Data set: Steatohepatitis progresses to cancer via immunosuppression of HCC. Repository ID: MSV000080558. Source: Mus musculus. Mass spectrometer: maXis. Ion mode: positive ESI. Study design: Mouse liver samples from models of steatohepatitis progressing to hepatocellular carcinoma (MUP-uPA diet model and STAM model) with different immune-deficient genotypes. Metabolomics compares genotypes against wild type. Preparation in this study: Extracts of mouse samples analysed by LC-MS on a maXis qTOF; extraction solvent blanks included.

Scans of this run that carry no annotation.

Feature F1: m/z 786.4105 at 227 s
(120.082 15.6)
(136.076 33.7)
(160.099 14.9)
(202.092 13.8)
(211.141 18.5)
(213.128 19.6)
(217.137 21.7)
(220.094 21.0)
(229.099 28.6)
(229.158 17.7)
(233.131 15.6)
(251.152 14.5)
(261.124 14.1)
(268.150 17.0)
(286.181 32.3)
(323.174 24.6)
(335.148 15.6)
(363.178 25.4)
(383.233 41.7)
(386.184 16.3)
(395.206 62.3)
(508.279 20.7)
(509.282 18.5)
(530.301 15.9)
(548.303 20.3)
(595.295 14.5)
(607.366 17.0)
(621.369 22.8)
(626.372 17.0)
(645.359 15.9)
(665.592 14.5)
(668.316 17.0)
(681.331 14.1)
(708.301 16.3)
(780.055 16.7)
(786.414 100.0)

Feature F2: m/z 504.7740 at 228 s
(84.042 7.9)
(86.096 10.3)
(120.080 69.5)
(121.088 8.9)
(136.077 32.7)
(147.049 6.9)
(209.093 5.9)
(209.264 5.6)
(212.101 5.7)
(215.142 100.0)
(216.144 13.6)
(230.119 5.6)
(233.165 41.4)
(234.175 7.0)
(248.087 6.9)
(249.162 9.4)
(257.198 7.1)
(258.108 6.6)
(261.163 48.5)
(262.166 7.8)
(277.157 9.8)
(292.133 13.9)
(326.171 6.9)
(344.180 14.5)
(374.245 19.2)
(392.195 6.9)
(397.714 12.0)
(398.209 6.0)
(405.223 7.8)
(414.719 7.0)
(421.169 7.0)
(430.905 6.1)
(446.235 11.2)
(446.734 8.2)
(472.245 15.2)
(502.288 8.3)

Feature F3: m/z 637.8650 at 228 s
(86.096 26.4)
(120.081 14.1)
(136.077 27.3)
(159.096 15.3)
(166.054 43.2)
(171.152 18.7)
(175.119 36.2)
(186.125 16.1)
(199.142 17.0)
(199.179 11.3)
(200.146 12.0)
(211.146 12.2)
(227.178 32.6)
(245.134 20.6)
(263.145 11.3)
(265.125 30.4)
(279.136 19.7)
(284.143 11.7)
(303.174 12.2)
(321.181 17.3)
(326.247 25.7)
(335.164 13.4)
(342.182 13.0)
(358.214 18.5)
(404.228 14.6)
(425.316 12.0)
(455.261 14.4)
(491.217 80.1)
(524.775 17.3)
(537.278 28.3)
(538.274 15.8)
(589.397 13.7)
(635.863 12.7)
(636.328 13.2)
(636.365 14.4)
(637.867 100.0)

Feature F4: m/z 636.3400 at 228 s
(86.097 16.9)
(126.058 35.2)
(129.066 13.8)
(136.072 19.3)
(159.097 13.5)
(166.058 73.4)
(171.150 13.1)
(185.171 15.2)
(187.114 13.1)
(195.113 21.0)
(199.142 15.9)
(201.119 13.8)
(214.121 16.9)
(217.135 20.3)
(227.176 47.6)
(233.129 13.8)
(245.126 18.3)
(265.126 22.1)
(267.125 21.0)
(279.128 17.6)
(286.155 18.6)
(312.158 13.8)
(326.241 14.8)
(342.183 38.6)
(354.816 14.1)
(391.205 17.2)
(426.315 14.5)
(427.222 14.8)
(430.276 14.1)
(455.274 48.6)
(486.290 16.9)
(491.218 100.0)
(537.265 50.3)
(583.331 29.0)
(584.336 14.5)
(634.319 13.8)

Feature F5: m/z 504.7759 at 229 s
(84.043 3.8)
(86.096 15.5)
(91.060 3.6)
(101.072 5.0)
(118.083 5.3)
(120.082 31.3)
(121.085 3.8)
(130.051 6.5)
(136.076 18.7)
(181.102 5.8)
(199.181 4.4)
(209.093 4.9)
(215.142 100.0)
(216.142 13.2)
(233.167 21.0)
(248.142 4.2)
(249.163 18.2)
(257.191 3.6)
(261.163 38.5)
(277.134 4.7)
(292.136 8.9)
(293.129 3.6)
(344.188 7.8)
(374.249 6.8)
(375.242 6.1)
(376.148 3.6)
(397.711 3.9)
(398.206 3.6)
(405.204 7.2)
(437.702 3.9)
(446.240 7.2)
(446.740 6.8)
(472.247 6.7)
(482.278 4.5)
(495.774 3.9)
(501.237 6.1)

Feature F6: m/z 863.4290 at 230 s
(99.045 5.5)
(136.079 7.4)
(141.102 11.8)
(169.101 5.0)
(199.109 14.7)
(227.105 30.5)
(228.108 6.6)
(245.128 6.2)
(272.181 5.0)
(283.129 5.5)
(288.180 6.0)
(298.158 15.5)
(316.168 8.1)
(326.168 14.9)
(333.064 5.9)
(383.158 6.5)
(404.259 7.7)
(427.801 5.3)
(428.202 10.6)
(445.064 5.2)
(473.242 6.8)
(518.736 8.7)
(526.270 7.8)
(548.264 17.1)
(549.273 11.4)
(550.226 5.6)
(641.321 8.1)
(655.334 5.2)
(662.165 5.6)
(711.433 5.5)
(801.190 6.2)
(801.741 5.2)
(808.289 5.2)
(824.139 7.8)
(861.798 6.6)
(863.431 100.0)

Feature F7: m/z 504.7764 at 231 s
(86.096 42.0)
(92.040 8.1)
(120.084 26.2)
(133.082 10.5)
(136.076 44.4)
(159.077 8.1)
(184.998 8.4)
(186.970 9.5)
(198.093 7.6)
(199.142 7.6)
(210.076 7.9)
(214.260 7.6)
(215.142 100.0)
(216.146 8.8)
(219.110 15.3)
(233.169 40.6)
(246.129 7.9)
(258.107 12.9)
(261.162 23.6)
(292.128 7.9)
(309.184 9.3)
(326.172 12.4)
(327.163 8.6)
(337.205 16.0)
(339.228 10.7)
(344.184 24.8)
(374.239 32.2)
(389.156 8.8)
(393.107 8.1)
(405.225 8.6)
(430.940 7.9)
(460.182 8.1)
(463.102 9.8)
(487.761 8.4)
(489.803 9.8)
(499.519 7.9)

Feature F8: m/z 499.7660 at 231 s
(86.095 42.5)
(101.071 25.9)
(103.060 13.4)
(120.082 29.6)
(121.090 16.2)
(132.102 18.6)
(136.077 100.0)
(175.117 13.4)
(183.148 15.0)
(187.143 16.6)
(233.096 13.8)
(241.075 23.1)
(241.107 13.8)
(243.135 22.7)
(249.164 22.3)
(258.972 13.4)
(261.159 20.2)
(277.097 14.2)
(277.154 26.3)
(286.244 16.6)
(292.145 25.9)
(294.232 20.2)
(372.178 19.0)
(376.157 14.2)
(406.189 15.8)
(429.711 13.4)
(433.691 13.0)
(442.844 13.8)
(446.239 18.2)
(452.213 17.4)
(453.655 13.0)
(456.377 14.6)
(476.271 15.4)
(484.254 14.6)
(486.161 18.6)
(497.951 13.8)

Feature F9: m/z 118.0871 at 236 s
(98.017 21.5)
(118.089 100.0)

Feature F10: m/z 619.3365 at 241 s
(120.081 52.3)
(121.088 9.7)
(136.078 5.0)
(141.105 4.1)
(185.170 5.4)
(199.108 12.6)
(204.135 10.7)
(213.161 4.9)
(217.136 19.2)
(219.151 41.4)
(220.154 7.9)
(227.107 12.8)
(245.128 5.5)
(246.135 6.2)
(247.144 40.4)
(248.150 5.9)
(259.125 4.2)
(318.186 14.9)
(326.175 13.1)
(327.170 5.1)
(339.221 5.7)
(344.172 6.4)
(351.204 11.5)
(445.180 5.1)
(445.238 4.6)
(450.272 6.5)
(453.258 4.9)
(460.746 14.0)
(461.245 5.1)
(461.761 5.8)
(496.266 25.8)
(496.772 11.1)
(497.263 9.6)
(512.758 6.5)
(617.306 6.1)
(619.336 100.0)

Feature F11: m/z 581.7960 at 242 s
(120.081 11.6)
(150.060 11.3)
(159.089 5.8)
(162.009 5.7)
(163.020 5.7)
(167.121 6.7)
(171.149 12.1)
(186.127 6.0)
(199.107 5.5)
(200.139 5.5)
(227.106 11.5)
(245.127 14.8)
(249.128 7.0)
(285.083 5.8)
(298.151 10.3)
(334.107 5.7)
(348.158 5.7)
(427.275 7.7)
(433.193 6.3)
(458.161 7.0)
(460.556 6.5)
(475.217 6.8)
(504.279 7.8)
(522.222 6.0)
(524.254 5.8)
(532.263 14.0)
(532.769 13.0)
(533.276 6.0)
(535.266 7.7)
(536.971 6.5)
(571.843 7.3)
(574.808 7.8)
(578.617 6.2)
(579.933 6.2)
(580.259 7.7)
(581.793 100.0)

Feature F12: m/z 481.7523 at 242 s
(86.100 14.1)
(105.046 13.6)
(120.049 23.6)
(120.083 100.0)
(121.086 23.6)
(136.077 21.4)
(143.116 25.9)
(171.113 66.8)
(175.041 14.1)
(179.102 15.5)
(204.102 16.8)
(217.139 20.0)
(223.111 73.6)
(227.114 27.3)
(232.017 15.9)
(308.236 16.8)
(314.148 20.5)
(326.176 23.2)
(327.053 14.6)
(328.656 19.5)
(338.150 22.7)
(339.192 15.9)
(353.072 15.5)
(359.186 36.8)
(368.187 14.1)
(386.204 18.2)
(388.205 75.0)
(397.217 14.1)
(433.201 20.5)
(439.986 15.0)
(443.158 14.6)
(450.673 15.0)
(463.300 26.8)
(478.131 15.0)
(479.228 30.9)
(481.754 15.0)
